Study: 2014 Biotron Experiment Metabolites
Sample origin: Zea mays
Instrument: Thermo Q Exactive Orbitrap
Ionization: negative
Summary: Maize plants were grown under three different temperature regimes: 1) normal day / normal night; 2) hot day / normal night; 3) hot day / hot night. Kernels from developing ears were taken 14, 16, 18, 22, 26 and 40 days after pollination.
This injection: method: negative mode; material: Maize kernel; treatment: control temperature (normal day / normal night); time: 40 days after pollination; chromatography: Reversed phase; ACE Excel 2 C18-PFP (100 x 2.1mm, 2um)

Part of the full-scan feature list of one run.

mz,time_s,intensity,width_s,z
145.016,4,3.0e5,1,-
141.021,4,2.9e5,2,1
156.032,4,2.9e5,1,-
139.026,4,2.8e5,2,-
124.016,4,2.2e5,2,-
137.047,4,2.1e5,2,-
159.031,4,2.1e5,1,-
153.053,4,1.7e5,2,-
110.000,4,1.6e5,1,-
99.020,4,1.1e5,1,-
121.041,5,3.0e5,1,-
111.020,5,3.0e5,6,-
184.062,5,2.9e5,2,-
104.025,5,2.8e5,1,-
125.036,5,2.6e5,1,-
140.047,5,2.5e5,2,-
160.051,5,2.4e5,1,-
143.036,5,2.3e5,1,-
119.025,5,2.3e5,1,-
160.063,5,2.2e5,2,-
95.025,5,2.2e5,2,-
169.052,5,2.1e5,2,-
113.036,5,2.1e5,1,-
164.046,5,2.1e5,2,-
135.067,5,1.9e5,1,-
82.029,5,1.9e5,1,-
91.030,5,1.9e5,2,-
146.036,5,1.8e5,1,-
152.046,5,1.7e5,1,-
133.041,5,1.7e5,2,-
82.041,5,1.7e5,1,-
170.047,5,1.6e5,1,-
173.058,5,1.6e5,2,-
138.031,5,1.5e5,2,-
97.040,5,1.4e5,1,-
150.031,5,1.4e5,2,-
137.036,5,1.3e5,6,-
127.051,5,1.2e5,1,-
80.025,5,1.2e5,2,-
139.051,5,1.1e5,1,-
151.051,5,1.0e5,1,-
158.036,5,9.2e4,1,-
99.925,5,7.9e4,1,-
72.008,5,7.8e4,2,-
227.044,5,5.4e4,1,-
153.030,5,5.3e4,5,-
189.041,5,5.3e4,2,-
201.041,5,5.1e4,2,-
134.865,5,2.0e5,3,-
248.887,5,1.6e5,2,-
123.902,5,1.5e5,1,-
109.986,5,1.4e5,2,-
179.057,5,8.7e4,1,-
87.020,5,5.2e4,5,-
133.910,5,2.8e5,2,-
240.911,5,2.5e5,1,-
141.944,5,2.1e5,1,-
196.894,5,1.9e5,2,-
138.907,5,1.9e5,2,-
194.924,5,1.5e5,1,-
148.919,5,1.4e5,1,-
186.932,5,1.4e5,1,-
179.897,5,1.3e5,2,-
316.874,5,9.3e4,1,-
191.929,5,9.3e4,2,-
207.931,5,5.4e4,10,-
318.872,5,3.5e4,2,-
126.881,6,1.9e5,2,-
125.024,6,1.9e5,3,-
209.066,6,1.6e5,2,-
323.903,6,1.5e5,1,-
127.040,6,9.7e4,5,-
121.029,6,9.6e4,7,-
115.040,6,8.8e4,7,-
174.900,6,7.9e4,2,-
362.874,6,6.4e4,2,-
129.056,6,5.7e4,5,-
198.894,6,4.2e4,3,-
344.866,6,3.1e4,4,-
114.020,6,2.7e5,7,-
231.931,6,2.3e5,3,-
121.004,6,2.0e5,8,-
101.024,6,1.6e5,7,-
124.004,6,1.5e5,7,-
128.035,6,8.4e4,10,-
299.918,6,5.3e4,6,-
140.035,6,4.5e4,12,-
139.999,6,3.4e4,7,-
195.936,6,3.3e4,3,-
117.046,6,2.7e5,6,1
123.009,6,1.2e5,12,-
112.040,6,8.0e4,22,-
111.009,6,7.6e4,12,-
122.025,6,6.8e4,14,-
118.030,6,6.7e4,9,-
139.015,6,6.5e4,24,-
84.008,6,6.4e4,6,-
155.991,6,3.7e4,8,-
124.040,6,3.2e4,7,-
112.004,7,1.8e5,17,-
